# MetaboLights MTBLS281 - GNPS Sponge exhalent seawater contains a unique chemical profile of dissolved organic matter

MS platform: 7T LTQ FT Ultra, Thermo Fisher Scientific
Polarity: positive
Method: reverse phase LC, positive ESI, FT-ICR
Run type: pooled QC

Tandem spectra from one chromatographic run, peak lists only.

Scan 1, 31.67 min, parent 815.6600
m/z (Th) | Rel. Int.
414.809 | 143
517.057 | 159
617.679 | 264
678.921 | 192
705.671 | 196
725.774 | 219
747.520 | 308
757.482 | 999
768.901 | 281
773.217 | 371
775.156 | 217
783.440 | 161
797.803 | 378
799.396 | 134

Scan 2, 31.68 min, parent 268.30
m/z (Th) | Rel. Int.
193.986 | 135
207.977 | 184
209.061 | 121
210.019 | 161
222.093 | 131
225.086 | 120
226.130 | 150
227.090 | 162
228.054 | 124
240.127 | 231
241.002 | 214
250.141 | 999
251.097 | 315
253.222 | 132

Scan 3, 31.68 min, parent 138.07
m/z (Th) | Rel. Int.
55.896 | 182
80.977 | 116
93.899 | 85
95.067 | 105
96.068 | 272
96.956 | 999
108.894 | 73
109.931 | 716
110.854 | 190
120.042 | 230
121.039 | 372
123.125 | 27
124.996 | 59

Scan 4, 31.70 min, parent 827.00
m/z (Th) | Rel. Int.
378.228 | 177
485.447 | 208
493.084 | 178
496.149 | 238
559.090 | 169
663.355 | 198
690.814 | 269
698.813 | 186
732.512 | 304
758.730 | 675
780.706 | 292
783.374 | 389
808.466 | 999
809.356 | 220

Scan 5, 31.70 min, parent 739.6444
m/z (Th) | Rel. Int.
395.178 | 340
441.437 | 359
497.313 | 294
539.000 | 248
611.140 | 277
622.297 | 580
634.656 | 323
649.126 | 300
671.809 | 305
692.953 | 999
697.776 | 341
703.813 | 278
711.632 | 338
721.359 | 355

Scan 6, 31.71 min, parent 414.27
m/z (Th) | Rel. Int.
301.189 | 899
302.058 | 550
346.239 | 197
353.833 | 186
354.982 | 330
368.122 | 442
370.352 | 310
371.371 | 435
372.273 | 291
378.317 | 289
386.359 | 146
387.382 | 195
396.159 | 999
397.176 | 967

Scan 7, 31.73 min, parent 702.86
m/z (Th) | Rel. Int.
312.942 | 91
359.058 | 60
373.201 | 69
430.830 | 426
481.689 | 87
498.875 | 73
566.647 | 999
574.167 | 66
574.989 | 72
633.889 | 68
634.533 | 339
635.236 | 77
666.241 | 75
684.592 | 150

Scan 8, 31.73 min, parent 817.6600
m/z (Th) | Rel. Int.
358.073 | 220
480.120 | 425
529.472 | 229
536.971 | 240
681.891 | 191
748.566 | 426
749.114 | 568
749.669 | 178
757.394 | 215
759.395 | 867
773.413 | 356
775.359 | 339
781.381 | 227
791.254 | 999

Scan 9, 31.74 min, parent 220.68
m/z (Th) | Rel. Int.
161.072 | 116
161.962 | 201
175.076 | 207
176.175 | 131
177.171 | 247
178.006 | 378
179.132 | 410
180.115 | 115
191.189 | 111
192.008 | 238
193.049 | 231
202.020 | 584
203.026 | 999
204.040 | 784

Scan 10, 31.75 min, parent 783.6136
m/z (Th) | Rel. Int.
431.115 | 168
504.910 | 127
511.908 | 222
646.642 | 134
666.515 | 133
683.318 | 124
703.116 | 135
714.880 | 311
726.352 | 272
730.367 | 389
737.260 | 366
747.135 | 290
764.650 | 149
765.528 | 999

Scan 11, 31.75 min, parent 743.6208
m/z (Th) | Rel. Int.
295.365 | 112
352.971 | 138
442.250 | 113
491.491 | 111
529.403 | 140
593.643 | 146
615.537 | 149
674.845 | 154
682.388 | 126
697.324 | 256
699.263 | 220
725.503 | 999
726.184 | 125
727.182 | 193

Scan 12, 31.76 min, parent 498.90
m/z (Th) | Rel. Int.
226.944 | 140
362.748 | 438
411.281 | 79
430.198 | 155
430.838 | 999
438.379 | 785
439.401 | 209
441.094 | 98
452.268 | 103
453.381 | 138
454.245 | 95
455.423 | 141
480.199 | 593
481.198 | 361

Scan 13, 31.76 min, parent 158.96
m/z (Th) | Rel. Int.
72.039 | 154
86.076 | 125
88.009 | 157
98.025 | 999
99.044 | 593
102.126 | 633
115.895 | 316
116.947 | 426
118.002 | 691
131.027 | 326
131.933 | 247
140.057 | 703
141.034 | 411
142.108 | 253

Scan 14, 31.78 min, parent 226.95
m/z (Th) | Rel. Int.
90.860 | 86
158.818 | 999
166.207 | 20
167.036 | 21
180.957 | 20
184.059 | 48
185.071 | 17
186.089 | 21
196.950 | 15
198.099 | 31
198.999 | 41
208.048 | 92
209.088 | 59
210.127 | 22

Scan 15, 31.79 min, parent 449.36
m/z (Th) | Rel. Int.
312.777 | 159
377.221 | 142
380.660 | 171
381.256 | 303
388.207 | 255
389.087 | 252
403.240 | 332
405.161 | 196
406.215 | 408
407.307 | 206
413.240 | 225
421.200 | 151
431.140 | 999
432.283 | 539

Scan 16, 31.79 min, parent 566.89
m/z (Th) | Rel. Int.
362.900 | 84
405.098 | 45
430.192 | 66
430.775 | 999
486.188 | 40
498.591 | 119
507.220 | 40
508.422 | 68
520.384 | 44
521.179 | 75
521.961 | 49
523.279 | 73
548.220 | 136
549.167 | 96

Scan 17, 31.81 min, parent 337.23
m/z (Th) | Rel. Int.
255.132 | 124
268.917 | 215
277.086 | 165
278.043 | 107
279.086 | 131
291.162 | 294
293.023 | 313
294.023 | 187
295.224 | 112
301.103 | 122
309.121 | 141
310.217 | 118
319.130 | 999
320.210 | 352

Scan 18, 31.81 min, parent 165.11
m/z (Th) | Rel. Int.
58.987 | 45
82.970 | 209
108.936 | 56
112.072 | 20
122.023 | 119
123.103 | 131
123.987 | 732
135.948 | 16
137.042 | 138
138.016 | 28
143.854 | 47
147.005 | 144
148.037 | 999
150.008 | 26

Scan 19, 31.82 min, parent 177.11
m/z (Th) | Rel. Int.
94.966 | 116
118.950 | 55
121.023 | 105
122.017 | 53
124.004 | 59
134.060 | 111
135.062 | 314
136.034 | 999
137.146 | 95
147.090 | 107
148.983 | 582
149.936 | 157
158.970 | 146
159.875 | 730

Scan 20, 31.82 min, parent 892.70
m/z (Th) | Rel. Int.
484.340 | 413
528.378 | 398
611.757 | 211
687.987 | 279
730.031 | 269
755.828 | 267
761.006 | 322
764.509 | 989
802.069 | 236
814.224 | 215
823.929 | 999
824.530 | 239
846.318 | 325
848.530 | 233

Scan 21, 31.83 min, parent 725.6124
m/z (Th) | Rel. Int.
431.080 | 999
445.185 | 118
449.241 | 316
472.106 | 98
473.266 | 146
588.508 | 89
589.032 | 157
599.342 | 91
600.100 | 114
635.295 | 152
657.572 | 127
678.641 | 113
679.803 | 153
683.451 | 99

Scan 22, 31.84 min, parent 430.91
m/z (Th) | Rel. Int.
226.908 | 159
294.787 | 130
314.669 | 74
362.721 | 999
370.119 | 61
371.199 | 84
384.106 | 79
384.968 | 46
385.972 | 60
387.209 | 60
389.414 | 50
412.209 | 174
413.114 | 188
414.040 | 67

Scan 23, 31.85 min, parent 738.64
m/z (Th) | Rel. Int.
391.411 | 212
478.401 | 186
481.211 | 151
528.935 | 212
535.103 | 314
572.617 | 145
582.245 | 354
610.339 | 162
617.364 | 197
670.711 | 205
693.278 | 236
699.883 | 148
720.215 | 999
721.061 | 311

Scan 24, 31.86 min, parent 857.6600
m/z (Th) | Rel. Int.
418.306 | 289
421.403 | 287
449.140 | 346
561.372 | 364
601.333 | 278
625.328 | 289
652.971 | 339
667.259 | 744
729.357 | 758
757.701 | 398
788.589 | 337
789.634 | 317
815.362 | 999
839.714 | 583

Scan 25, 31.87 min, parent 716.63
m/z (Th) | Rel. Int.
422.200 | 383
427.114 | 731
513.617 | 309
543.506 | 594
555.304 | 515
580.779 | 680
583.951 | 391
600.778 | 406
647.140 | 582
648.195 | 568
651.849 | 583
670.684 | 581
671.967 | 560
698.089 | 999

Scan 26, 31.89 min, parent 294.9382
m/z (Th) | Rel. Int.
221.063 | 71
226.853 | 999
235.121 | 88
236.056 | 71
250.078 | 54
251.044 | 89
251.947 | 54
253.209 | 58
254.141 | 92
266.285 | 70
267.121 | 111
276.095 | 318
277.093 | 297
278.101 | 164

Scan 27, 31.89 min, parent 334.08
m/z (Th) | Rel. Int.
274.272 | 237
275.176 | 191
276.270 | 107
287.078 | 165
288.072 | 256
289.175 | 276
290.145 | 173
292.966 | 103
298.157 | 103
305.103 | 237
306.151 | 331
315.203 | 578
316.158 | 999
317.228 | 155

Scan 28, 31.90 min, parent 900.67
m/z (Th) | Rel. Int.
617.716 | 256
620.638 | 293
655.723 | 338
678.567 | 257
722.263 | 261
763.576 | 216
782.386 | 283
823.139 | 343
832.054 | 966
832.959 | 999
853.760 | 378
854.432 | 978
857.740 | 705
876.979 | 472

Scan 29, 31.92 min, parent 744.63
m/z (Th) | Rel. Int.
269.125 | 175
389.237 | 295
485.392 | 175
490.251 | 182
496.482 | 175
609.171 | 318
619.178 | 216
627.548 | 333
656.369 | 211
697.753 | 349
698.409 | 205
701.270 | 483
726.564 | 999
727.399 | 526

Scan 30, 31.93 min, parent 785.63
m/z (Th) | Rel. Int.
385.227 | 237
451.184 | 298
489.448 | 340
535.489 | 287
548.615 | 332
560.124 | 239
668.676 | 519
683.185 | 999
688.321 | 239
716.947 | 288
727.437 | 276
743.455 | 914
750.017 | 259
767.482 | 986

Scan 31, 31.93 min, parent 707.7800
m/z (Th) | Rel. Int.
362.148 | 239
370.377 | 185
377.224 | 234
416.786 | 259
456.474 | 183
494.287 | 189
562.244 | 191
564.390 | 310
604.109 | 310
627.130 | 232
640.202 | 339
663.165 | 992
664.273 | 395
689.203 | 999

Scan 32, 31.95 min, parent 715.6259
m/z (Th) | Rel. Int.
260.175 | 643
296.121 | 368
448.941 | 503
468.969 | 372
539.531 | 513
579.146 | 674
595.497 | 539
633.522 | 440
647.689 | 988
668.810 | 999
671.209 | 890
672.500 | 575
697.958 | 702
698.552 | 414

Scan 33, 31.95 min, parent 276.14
m/z (Th) | Rel. Int.
190.181 | 122
204.205 | 160
215.982 | 185
217.046 | 229
218.068 | 182
230.075 | 402
232.107 | 233
233.038 | 99
234.191 | 194
234.984 | 131
248.122 | 304
258.283 | 999
259.033 | 342
261.103 | 95

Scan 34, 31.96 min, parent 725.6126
m/z (Th) | Rel. Int.
431.161 | 850
432.138 | 999
450.136 | 258
473.015 | 372
658.379 | 679
666.302 | 395
680.417 | 253
681.105 | 409
682.443 | 343
683.421 | 399
684.282 | 591
708.365 | 640
709.367 | 261
717.200 | 305

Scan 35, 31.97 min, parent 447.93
m/z (Th) | Rel. Int.
362.131 | 250
379.129 | 620
387.093 | 337
388.228 | 229
389.067 | 520
401.114 | 698
402.151 | 578
403.241 | 884
404.271 | 276
406.100 | 284
411.246 | 487
420.177 | 386
429.216 | 896
430.238 | 999

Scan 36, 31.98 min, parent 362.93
m/z (Th) | Rel. Int.
226.891 | 999
294.981 | 101
302.091 | 44
303.053 | 62
304.175 | 69
305.132 | 39
317.058 | 56
318.150 | 77
327.161 | 38
334.224 | 77
335.228 | 67
344.160 | 203
345.168 | 241
346.218 | 60

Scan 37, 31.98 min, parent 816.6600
m/z (Th) | Rel. Int.
446.046 | 173
506.402 | 173
584.216 | 209
680.307 | 175
726.438 | 153
748.193 | 320
748.992 | 179
758.556 | 999
769.999 | 186
770.591 | 194
772.263 | 217
774.334 | 570
780.146 | 290
785.906 | 228

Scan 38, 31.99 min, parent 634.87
m/z (Th) | Rel. Int.
430.756 | 340
498.083 | 99
498.763 | 999
548.945 | 68
549.954 | 88
566.763 | 504
575.380 | 61
576.007 | 48
587.843 | 74
590.300 | 169
591.448 | 174
606.305 | 97
616.531 | 214
617.327 | 144

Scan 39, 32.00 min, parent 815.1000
m/z (Th) | Rel. Int.
426.325 | 662
451.290 | 372
468.651 | 460
514.973 | 607
536.970 | 366
583.141 | 342
607.568 | 438
673.336 | 352
678.453 | 763
688.327 | 447
738.403 | 461
746.494 | 607
768.709 | 999
770.796 | 726

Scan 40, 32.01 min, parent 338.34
m/z (Th) | Rel. Int.
212.109 | 99
226.144 | 107
268.145 | 136
278.139 | 103
279.192 | 133
280.150 | 91
294.108 | 92
295.152 | 119
296.082 | 126
297.138 | 129
303.301 | 664
310.211 | 115
320.155 | 591
321.233 | 999

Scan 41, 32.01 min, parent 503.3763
m/z (Th) | Rel. Int.
193.082 | 212
345.982 | 83
366.930 | 108
385.074 | 144
392.357 | 88
435.146 | 246
440.968 | 152
445.343 | 138
456.880 | 213
457.478 | 118
459.478 | 188
460.401 | 130
485.260 | 651
487.250 | 999

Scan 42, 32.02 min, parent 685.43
m/z (Th) | Rel. Int.
354.839 | 432
411.467 | 351
451.242 | 351
479.177 | 354
539.125 | 522
568.167 | 999
593.557 | 299
617.305 | 304
623.569 | 436
625.568 | 477
637.563 | 273
639.043 | 277
641.266 | 372
667.396 | 971

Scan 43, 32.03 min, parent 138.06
m/z (Th) | Rel. Int.
82.119 | 417
95.064 | 712
97.077 | 769
110.035 | 935
111.100 | 999

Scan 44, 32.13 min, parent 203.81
m/z (Th) | Rel. Int.
95.959 | 98
122.034 | 203
133.962 | 306
136.075 | 262
145.979 | 234
161.049 | 429
162.150 | 663
163.123 | 999
164.097 | 344
175.057 | 395
186.234 | 473
187.097 | 332
188.160 | 140
200.801 | 207

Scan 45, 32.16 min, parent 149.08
m/z (Th) | Rel. Int.
66.923 | 55
78.956 | 48
79.871 | 27
107.098 | 277
107.926 | 999
115.118 | 67
121.932 | 840
131.062 | 93
133.981 | 77

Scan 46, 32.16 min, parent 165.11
m/z (Th) | Rel. Int.
83.012 | 98
95.067 | 78
111.134 | 59
112.035 | 68
121.063 | 71
122.035 | 226
123.009 | 275
124.013 | 479
125.041 | 140
136.029 | 64
137.064 | 999
138.177 | 343
147.071 | 61
148.036 | 455

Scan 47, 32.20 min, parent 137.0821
m/z (Th) | Rel. Int.
94.949 | 999
95.892 | 46
96.989 | 11
108.968 | 16
109.975 | 127
119.949 | 135

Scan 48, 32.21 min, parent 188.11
m/z (Th) | Rel. Int.
94.956 | 15
119.959 | 12
124.084 | 29
134.084 | 22
145.061 | 17
146.094 | 87
146.962 | 999
148.059 | 84
160.121 | 101
161.088 | 203
162.016 | 39
169.899 | 108
173.063 | 51
184.945 | 18

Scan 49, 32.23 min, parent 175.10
m/z (Th) | Rel. Int.
84.993 | 29
93.118 | 23
106.919 | 52
119.026 | 105
121.120 | 14
130.937 | 77
132.116 | 14
133.079 | 144
133.952 | 999
147.137 | 332
147.960 | 535
157.171 | 119
157.951 | 170
160.021 | 64

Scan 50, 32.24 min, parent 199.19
m/z (Th) | Rel. Int.
80.947 | 207
84.062 | 485
98.105 | 691
111.035 | 214
124.880 | 207
129.083 | 209
136.147 | 258
155.055 | 376
156.114 | 327
157.194 | 239
158.183 | 591
172.096 | 392
181.025 | 999
181.891 | 249

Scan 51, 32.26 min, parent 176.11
m/z (Th) | Rel. Int.
81.900 | 999
95.109 | 108
107.871 | 33
118.927 | 17
119.962 | 54
121.950 | 17
133.950 | 69
134.942 | 564
135.977 | 37
148.184 | 71
149.025 | 81
158.062 | 68
159.097 | 39
161.107 | 120

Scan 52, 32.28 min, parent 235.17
m/z (Th) | Rel. Int.
110.104 | 26
112.054 | 46
123.001 | 50
148.075 | 38
151.025 | 65
164.159 | 47
176.063 | 29
179.108 | 999
189.155 | 61
190.121 | 49
192.964 | 113
194.142 | 85
207.055 | 91
217.061 | 161

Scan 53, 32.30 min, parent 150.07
m/z (Th) | Rel. Int.
79.937 | 75
107.125 | 255
108.958 | 676
109.946 | 999
121.084 | 32
121.974 | 226
123.072 | 329
124.021 | 48
132.104 | 109
132.982 | 374
135.029 | 378

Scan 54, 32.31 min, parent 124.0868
m/z (Th) | Rel. Int.
58.047 | 33
81.953 | 38
83.003 | 233
93.870 | 19
95.859 | 350
96.972 | 999
106.056 | 21
107.071 | 198

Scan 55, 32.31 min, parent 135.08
m/z (Th) | Rel. Int.
54.003 | 34
68.960 | 23
78.972 | 32
93.021 | 161
93.864 | 904
107.030 | 393
107.974 | 396
109.083 | 27
117.099 | 51
119.971 | 999

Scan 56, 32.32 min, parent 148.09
m/z (Th) | Rel. Int.
65.966 | 39
92.968 | 24
104.871 | 28
106.919 | 999
120.066 | 234
120.972 | 336
129.833 | 41
131.153 | 69
145.966 | 19

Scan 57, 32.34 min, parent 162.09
m/z (Th) | Rel. Int.
68.959 | 71
91.883 | 61
92.985 | 79
94.001 | 47
95.007 | 55
95.939 | 65
119.028 | 87
119.989 | 315
120.881 | 999
122.066 | 291
133.054 | 234
133.982 | 162
135.008 | 250
145.001 | 140

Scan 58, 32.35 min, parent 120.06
m/z (Th) | Rel. Int.
66.973 | 52
68.000 | 266
68.975 | 15
73.946 | 13
77.973 | 128
79.981 | 21
92.866 | 999
93.938 | 42

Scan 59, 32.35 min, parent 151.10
m/z (Th) | Rel. Int.
68.933 | 16
81.072 | 15
83.930 | 16
95.088 | 63
108.107 | 25
109.032 | 99
109.933 | 999
111.055 | 154
121.995 | 21
122.973 | 168
133.102 | 40
133.982 | 370
134.926 | 17
136.062 | 27

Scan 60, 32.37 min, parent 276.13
m/z (Th) | Rel. Int.
150.035 | 59
160.115 | 64
176.000 | 24
198.198 | 198
203.122 | 69
219.999 | 126
232.185 | 999
232.848 | 754
234.917 | 23
236.000 | 19
248.170 | 666
258.211 | 697
258.902 | 469

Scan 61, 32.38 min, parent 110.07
m/z (Th) | Rel. Int.
67.910 | 138
80.904 | 60
81.953 | 214
82.879 | 999
92.942 | 248

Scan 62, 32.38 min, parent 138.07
m/z (Th) | Rel. Int.
55.919 | 13
68.070 | 17
68.930 | 23
81.887 | 14
93.102 | 11
93.932 | 15
94.896 | 481
95.944 | 999
97.104 | 111
110.001 | 105
111.015 | 123
119.992 | 27
120.899 | 187
123.086 | 17

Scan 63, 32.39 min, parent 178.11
m/z (Th) | Rel. Int.
83.004 | 41
98.125 | 19
108.044 | 19
110.031 | 98
119.961 | 60
131.951 | 14
134.830 | 22
135.889 | 347
137.063 | 999
138.167 | 52
149.162 | 49
150.055 | 76
160.931 | 307
163.100 | 143

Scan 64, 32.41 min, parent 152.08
m/z (Th) | Rel. Int.
81.028 | 14
82.947 | 12
83.896 | 13
94.131 | 45
94.968 | 25
96.039 | 100
107.949 | 14
108.986 | 50
109.958 | 999
110.906 | 430
123.920 | 210
124.950 | 123
133.902 | 483
135.037 | 345

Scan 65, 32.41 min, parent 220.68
m/z (Th) | Rel. Int.
136.925 | 285
150.052 | 185
153.112 | 189
161.123 | 241
162.166 | 215
176.092 | 218
177.158 | 206
178.106 | 937
179.052 | 908
180.172 | 207
191.903 | 197
193.117 | 501
201.964 | 520
203.136 | 999

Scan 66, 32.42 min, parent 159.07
m/z (Th) | Rel. Int.
67.039 | 54
83.089 | 107
92.915 | 71
97.885 | 37
103.138 | 85
112.053 | 46
117.911 | 999
118.963 | 40
123.086 | 215
127.042 | 27
131.016 | 896
132.043 | 429
141.080 | 157
143.976 | 137

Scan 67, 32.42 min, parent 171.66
m/z (Th) | Rel. Int.
72.012 | 545
82.916 | 139
84.076 | 195
86.012 | 270
88.866 | 999
108.083 | 63
117.917 | 52
127.142 | 346
130.008 | 379
130.901 | 365
136.000 | 50
144.108 | 816
145.119 | 543
149.167 | 61

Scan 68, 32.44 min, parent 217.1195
m/z (Th) | Rel. Int.
110.905 | 95
133.110 | 200
157.103 | 221
161.204 | 257
162.959 | 140
170.946 | 157
172.067 | 186
174.113 | 135
174.975 | 999
176.006 | 734
177.108 | 391
189.088 | 876
190.238 | 389
200.171 | 290

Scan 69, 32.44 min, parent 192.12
m/z (Th) | Rel. Int.
59.968 | 134
108.135 | 73
109.995 | 902
122.868 | 110
136.003 | 65
149.020 | 381
150.164 | 266
150.989 | 999
151.978 | 174
164.069 | 202
165.067 | 543
174.052 | 417
175.066 | 362
177.159 | 69

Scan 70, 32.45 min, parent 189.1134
m/z (Th) | Rel. Int.
83.004 | 63
108.867 | 125
110.899 | 119
121.952 | 69
136.112 | 233
137.031 | 63
145.960 | 72
147.006 | 169
147.937 | 202
149.031 | 999
149.925 | 244
161.148 | 190
163.167 | 556
175.048 | 169

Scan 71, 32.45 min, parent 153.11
m/z (Th) | Rel. Int.
69.047 | 32
93.074 | 70
94.048 | 26
94.992 | 38
109.905 | 424
110.945 | 999
112.033 | 859
113.057 | 60
123.902 | 987
125.060 | 347
126.091 | 282
133.869 | 37
134.973 | 746
135.864 | 473

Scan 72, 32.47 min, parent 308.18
m/z (Th) | Rel. Int.
133.130 | 51
134.094 | 55
166.184 | 56
208.162 | 48
252.059 | 999
253.280 | 162
267.125 | 57
276.216 | 56
276.947 | 44
279.129 | 130
281.159 | 62
289.198 | 69
290.090 | 247
291.080 | 72

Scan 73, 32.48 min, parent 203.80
m/z (Th) | Rel. Int.
120.930 | 126
121.976 | 227
135.872 | 276
145.123 | 178
158.987 | 74
161.114 | 728
161.967 | 999
163.152 | 548
175.056 | 877
176.104 | 496
176.981 | 394
185.152 | 164
186.178 | 639
188.104 | 476

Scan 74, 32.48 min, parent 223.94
m/z (Th) | Rel. Int.
139.125 | 302
163.078 | 111
167.179 | 183
178.054 | 173
179.012 | 139
180.034 | 324
182.051 | 800
195.144 | 340
195.908 | 999
205.052 | 588
206.218 | 997
207.124 | 243
208.101 | 552
209.257 | 174

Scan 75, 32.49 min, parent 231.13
m/z (Th) | Rel. Int.
135.150 | 278
151.926 | 107
157.026 | 161
171.111 | 658
174.941 | 167
176.192 | 187
177.983 | 121
182.952 | 270
189.212 | 416
191.151 | 139
204.247 | 472
213.269 | 153
214.170 | 999
215.182 | 124

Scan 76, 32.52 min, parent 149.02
m/z (Th) | Rel. Int.
67.012 | 132
93.062 | 395
94.988 | 74
105.906 | 53
107.024 | 409
107.888 | 774
120.918 | 999
122.026 | 430
132.959 | 274
133.955 | 172

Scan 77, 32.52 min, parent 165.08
m/z (Th) | Rel. Int.
95.023 | 47
97.998 | 23
108.968 | 94
109.885 | 35
111.060 | 52
118.956 | 24
119.958 | 38
121.155 | 29
122.021 | 119
123.033 | 118
124.042 | 79
137.011 | 999
146.984 | 87
148.078 | 92

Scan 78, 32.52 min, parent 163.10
m/z (Th) | Rel. Int.
82.970 | 125
94.937 | 107
108.980 | 95
119.056 | 68
120.019 | 189
120.995 | 828
121.969 | 999
122.888 | 201
132.913 | 94
134.119 | 110
135.025 | 786
136.100 | 751
145.006 | 302
146.028 | 209

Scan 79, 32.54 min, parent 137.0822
m/z (Th) | Rel. Int.
67.889 | 26
94.936 | 999
95.920 | 34
96.998 | 16
108.933 | 26
109.912 | 160
119.920 | 155

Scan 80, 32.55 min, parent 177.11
m/z (Th) | Rel. Int.
81.927 | 213
82.867 | 127
95.047 | 134
108.997 | 299
110.993 | 109
120.977 | 90
133.997 | 180
135.052 | 429
135.979 | 999
136.998 | 839
149.041 | 217
150.030 | 424
160.003 | 395
161.998 | 156

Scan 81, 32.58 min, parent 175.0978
m/z (Th) | Rel. Int.
83.040 | 31
93.021 | 45
94.904 | 23
106.991 | 187
119.019 | 83
122.140 | 21
133.121 | 80
134.003 | 999
134.955 | 242
147.032 | 132
148.018 | 664
156.962 | 66
157.947 | 255
160.082 | 57

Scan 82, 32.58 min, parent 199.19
m/z (Th) | Rel. Int.
81.990 | 187
83.063 | 439
84.919 | 198
96.857 | 484
100.999 | 363
111.073 | 243
112.136 | 225
153.059 | 164
157.114 | 268
158.123 | 584
159.006 | 256
164.076 | 278
171.123 | 999
172.038 | 196

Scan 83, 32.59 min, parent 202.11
m/z (Th) | Rel. Int.
121.120 | 21
122.057 | 27
134.157 | 32
147.971 | 28
149.166 | 53
159.116 | 34
160.102 | 74
161.056 | 999
162.125 | 220
174.118 | 156
175.092 | 248
184.035 | 28
185.055 | 119
187.054 | 101

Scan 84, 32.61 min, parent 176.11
m/z (Th) | Rel. Int.
94.872 | 137
95.931 | 113
96.977 | 27
108.134 | 76
118.966 | 36
120.039 | 96
134.009 | 289
134.927 | 999
136.114 | 204
148.095 | 250
148.909 | 375
158.056 | 28
159.182 | 89
161.011 | 431

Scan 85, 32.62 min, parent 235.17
m/z (Th) | Rel. Int.
109.073 | 33
150.949 | 33
161.200 | 41
179.086 | 999
189.180 | 51
191.207 | 43
192.120 | 67
193.170 | 58
193.974 | 44
202.971 | 34
207.084 | 44
217.192 | 145
218.257 | 40
221.074 | 22

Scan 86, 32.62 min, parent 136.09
m/z (Th) | Rel. Int.
68.053 | 52
82.995 | 39
92.952 | 34
95.027 | 999
95.987 | 149
107.888 | 100
108.964 | 610
118.920 | 148
120.124 | 151
121.000 | 322

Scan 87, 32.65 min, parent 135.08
m/z (Th) | Rel. Int.
66.954 | 25
82.016 | 34
92.979 | 137
93.914 | 479
94.893 | 46
106.945 | 247
108.026 | 502
117.074 | 16
118.022 | 33
118.983 | 72
119.941 | 999

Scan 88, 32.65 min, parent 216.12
m/z (Th) | Rel. Int.
133.917 | 133
135.180 | 225
148.069 | 345
149.099 | 117
163.212 | 109
174.113 | 575
175.020 | 812
176.101 | 999
187.198 | 129
188.050 | 669
189.024 | 584
198.023 | 190
199.071 | 676
201.061 | 231

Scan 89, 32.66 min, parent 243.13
m/z (Th) | Rel. Int.
135.913 | 214
157.099 | 130
161.010 | 94
176.108 | 176
185.061 | 440
187.145 | 140
197.927 | 90
200.006 | 101
201.177 | 527
202.041 | 584
203.126 | 534
215.155 | 999
216.085 | 363
226.012 | 131

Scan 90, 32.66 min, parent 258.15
m/z (Th) | Rel. Int.
135.033 | 226
148.084 | 311
149.827 | 267
175.080 | 366
202.140 | 550
215.121 | 308
216.091 | 999
217.188 | 778
218.077 | 359
227.222 | 404
228.009 | 263
230.111 | 337
231.161 | 735
241.214 | 585

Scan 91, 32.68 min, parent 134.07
m/z (Th) | Rel. Int.
79.944 | 25
81.083 | 30
92.065 | 30
92.905 | 999
106.093 | 32
107.034 | 450
117.084 | 49
